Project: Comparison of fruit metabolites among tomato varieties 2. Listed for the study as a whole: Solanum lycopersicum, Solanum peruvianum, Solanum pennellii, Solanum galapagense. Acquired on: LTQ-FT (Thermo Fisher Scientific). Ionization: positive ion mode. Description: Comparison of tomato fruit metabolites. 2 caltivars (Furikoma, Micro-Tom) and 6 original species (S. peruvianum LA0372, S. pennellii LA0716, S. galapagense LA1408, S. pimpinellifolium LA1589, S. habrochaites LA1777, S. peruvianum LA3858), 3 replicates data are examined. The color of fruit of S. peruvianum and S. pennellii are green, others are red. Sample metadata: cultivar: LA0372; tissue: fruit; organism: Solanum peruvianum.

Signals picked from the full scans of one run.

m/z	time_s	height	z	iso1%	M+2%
379.044	3130	6.7e3	-	-	-
381.036	3131	2.2e4	-	-	-
468.419	3131	1.6e4	-	-	-
810.436	3133	6.9e3	-	-	-
541.615	3135	1.1e4	-	-	-
1102.660	3135	1.0e4	-	-	-
381.036	3137	2.7e4	-	-	-
1140.616	3137	7.3e3	-	-	-
509.325	3139	8.5e3	-	-	-
468.421	3140	5.2e4	1	29	-
818.916	3140	1.1e4	-	-	-
246.659	3142	2.5e4	-	-	-
609.311	3142	5.3e3	-	-	-
609.291	3144	4.3e4	1	29	-
370.772	3144	3.7e4	-	-	-
600.419	3144	1.8e4	1	41	-
1123.605	3144	1.2e4	-	-	-
308.001	3146	3.2e4	-	-	-
515.398	3146	3.1e4	2	42	-
740.496	3149	1.2e4	-	-	-
810.882	3149	1.0e4	-	-	-
309.998	3151	2.6e4	-	-	-
266.233	3151	1.2e4	-	-	-
540.935	3151	5.5e3	-	-	-
378.020	3151	5.0e3	-	-	-
607.266	3153	1.8e4	-	-	-
311.995	3153	1.0e4	-	-	-
1255.539	3153	9.9e3	-	-	-
469.347	3153	6.7e3	-	-	-
818.415	3157	1.4e4	-	-	-
415.198	3162	1.2e4	-	-	-
376.051	3162	4.3e3	-	-	-
617.421	3164	2.8e4	1	49	-
236.178	3164	6.0e3	-	-	-
379.039	3166	6.5e4	1	11	-
1123.641	3166	4.1e4	-	-	-
599.411	3166	3.9e4	1	29	-
1254.538	3166	1.9e4	-	-	-
774.611	3166	1.1e4	-	-	-
611.277	3166	8.4e3	-	-	-
609.242	3167	6.3e3	-	-	-
553.597	3178	1.5e4	-	-	-
249.206	3178	9.3e3	-	-	-
1101.662	3178	7.1e3	-	-	-
381.036	3180	2.3e4	-	-	-
889.543	3180	1.4e4	1	52	-
818.414	3180	1.1e4	-	-	-
810.381	3180	1.1e4	-	-	-
810.936	3184	7.3e3	-	-	-
376.022	3184	5.6e3	-	-	-
610.308	3184	5.6e3	-	-	-
308.001	3185	2.7e4	-	-	-
311.995	3185	9.7e3	-	-	-
540.447	3185	8.7e3	-	-	-
1123.716	3187	1.1e4	-	-	-
256.264	3187	8.7e3	-	-	-
608.269	3189	7.1e3	-	-	-
378.045	3191	9.0e3	-	-	-
610.214	3194	6.1e3	-	-	-
415.198	3198	1.2e4	-	-	-
810.885	3198	9.2e3	-	-	-
812.418	3198	4.2e3	-	-	-
1124.721	3202	7.0e3	-	-	-
553.930	3202	4.8e3	-	-	-
309.998	3203	2.3e4	-	-	-
1103.705	3203	9.9e3	-	-	-
249.206	3203	7.9e3	-	-	-
469.348	3203	6.6e3	-	-	-
610.296	3205	1.1e4	-	-	-
818.917	3205	9.9e3	-	-	-
810.436	3205	6.1e3	-	-	-
415.449	3207	1.0e4	-	-	-
643.590	3209	1.0e4	-	-	-
381.036	3211	2.5e4	-	-	-
1140.617	3211	7.1e3	-	-	-
811.402	3212	7.7e3	-	-	-
609.240	3212	6.1e3	-	-	-
271.188	3214	6.3e3	-	-	-
1123.716	3216	1.1e4	-	-	-
490.426	3216	7.4e3	-	-	-
249.206	3218	7.6e3	-	-	-
540.604	3218	5.9e3	-	-	-
810.937	3220	6.0e3	-	-	-
607.253	3220	5.0e3	-	-	-
810.381	3221	9.2e3	-	-	-
377.034	3221	8.2e3	-	-	-
282.279	3225	3.7e4	-	-	-
540.939	3227	9.3e3	-	-	-
1118.687	3227	4.1e3	-	-	-
309.998	3228	2.5e4	-	-	-
470.358	3234	9.1e3	-	-	-
311.995	3234	8.7e3	-	-	-
610.298	3236	6.4e3	-	-	-
666.606	3241	5.1e3	-	-	-
1101.658	3241	4.7e3	-	-	-
1123.716	3243	1.3e4	-	-	-
1125.649	3245	9.4e3	-	-	-
504.405	3246	1.7e4	-	-	-
249.206	3246	8.1e3	-	-	-
490.390	3248	2.2e4	-	-	-
818.915	3248	9.8e3	-	-	-
470.358	3248	9.2e3	-	-	-
1103.706	3248	5.9e3	-	-	-
236.186	3250	6.9e3	-	-	-
469.346	3250	6.3e3	-	-	-
415.198	3252	9.9e3	-	-	-
1119.689	3252	7.7e3	-	-	-
540.935	3252	7.5e3	-	-	-
611.277	3252	7.0e3	-	-	-
379.043	3252	5.8e3	-	-	-
381.036	3257	2.0e4	-	-	-
610.295	3257	7.7e3	-	-	-
641.271	3257	7.1e3	-	-	-
249.206	3259	9.4e3	-	-	-
1124.645	3261	2.4e4	1	44	-
309.998	3263	2.4e4	-	-	-
570.827	3263	9.1e3	-	-	-
824.555	3263	7.5e3	-	-	-
1126.691	3264	1.4e4	-	-	-
266.233	3264	1.0e4	-	-	-
805.583	3264	8.9e3	-	-	-
1140.618	3264	8.2e3	-	-	-
810.436	3266	5.5e3	-	-	-
381.036	3268	2.0e4	-	-	-
380.041	3268	5.6e3	-	-	-
378.020	3268	4.7e3	-	-	-
236.177	3270	6.5e3	-	-	-
609.309	3270	5.0e3	-	-	-
800.627	3272	2.4e4	-	-	-
282.279	3275	1.3e4	-	-	-
810.436	3281	6.9e3	-	-	-
236.178	3281	6.6e3	-	-	-
811.499	3284	9.5e3	-	-	-
806.543	3286	1.1e4	-	-	-
801.630	3288	1.1e4	-	-	-
964.624	3288	6.7e3	-	-	-
540.938	3288	6.2e3	-	-	-
610.211	3291	9.2e3	-	-	-
553.263	3302	6.4e4	3	58	-
540.604	3302	4.9e4	3	50	-
380.029	3302	4.2e4	-	-	-
570.328	3302	3.3e4	-	-	-
235.175	3302	6.0e3	-	-	-
415.450	3304	2.8e4	-	-	-
415.199	3304	2.4e4	-	-	-
359.748	3304	1.2e4	-	-	-
540.622	3304	1.0e4	-	-	-
1080.896	3305	1.9e4	-	-	-
377.038	3305	1.5e4	-	-	-
269.813	3305	1.1e4	-	-	-
811.904	3307	1.2e4	-	-	-
1115.067	3310	2.3e4	-	-	-
265.953	3312	1.7e4	-	-	-
553.933	3312	1.4e4	-	-	-
313.992	3313	1.6e4	-	-	-
1115.567	3313	1.4e4	-	-	-
810.434	3315	3.0e4	-	-	-
1115.055	3315	2.1e4	-	-	-
311.998	3315	1.0e4	-	-	-
1217.572	3316	1.6e4	-	-	-
1217.511	3316	5.7e3	-	-	-
309.005	3318	6.3e4	-	-	-
641.273	3318	6.7e3	-	-	-
810.936	3319	2.7e4	-	-	-
312.999	3319	2.0e4	-	-	-
1361.263	3319	1.3e4	-	-	-
811.437	3319	1.2e4	-	-	-
843.461	3319	1.1e4	-	-	-
553.588	3319	9.9e3	-	-	-
834.914	3319	9.1e3	-	-	-
579.270	3319	8.2e3	-	-	-
309.988	3319	4.2e3	-	-	-
609.291	3321	5.9e4	-	-	-
311.992	3321	1.7e4	-	-	-
818.896	3321	6.6e3	-	-	-
1102.664	3327	8.1e3	-	-	-
312.005	3327	5.1e3	-	-	-
309.005	3330	6.1e4	-	-	-
553.934	3330	9.3e3	-	-	-
1361.784	3330	7.1e3	-	-	-
570.316	3330	4.5e3	-	-	-
1125.691	3333	7.4e3	-	-	-
811.452	3336	6.8e3	-	-	-
1080.892	3337	7.9e3	-	-	-
379.040	3337	7.6e3	-	-	-
308.978	3337	4.3e3	-	-	-
829.392	3339	2.4e4	-	-	-
1118.735	3339	9.7e3	-	-	-
579.271	3339	7.7e3	-	-	-
609.291	3340	5.3e4	-	-	-
810.382	3340	4.7e4	-	-	-
541.284	3340	1.3e4	-	-	-
267.951	3342	5.3e4	-	-	-
378.036	3347	6.3e4	-	-	-
610.303	3351	1.5e4	-	-	-
540.955	3353	1.7e4	-	-	-
1361.758	3357	6.7e3	-	-	-
378.036	3359	6.3e4	-	-	-
553.264	3359	3.8e4	-	-	-
415.449	3359	1.5e4	-	-	-
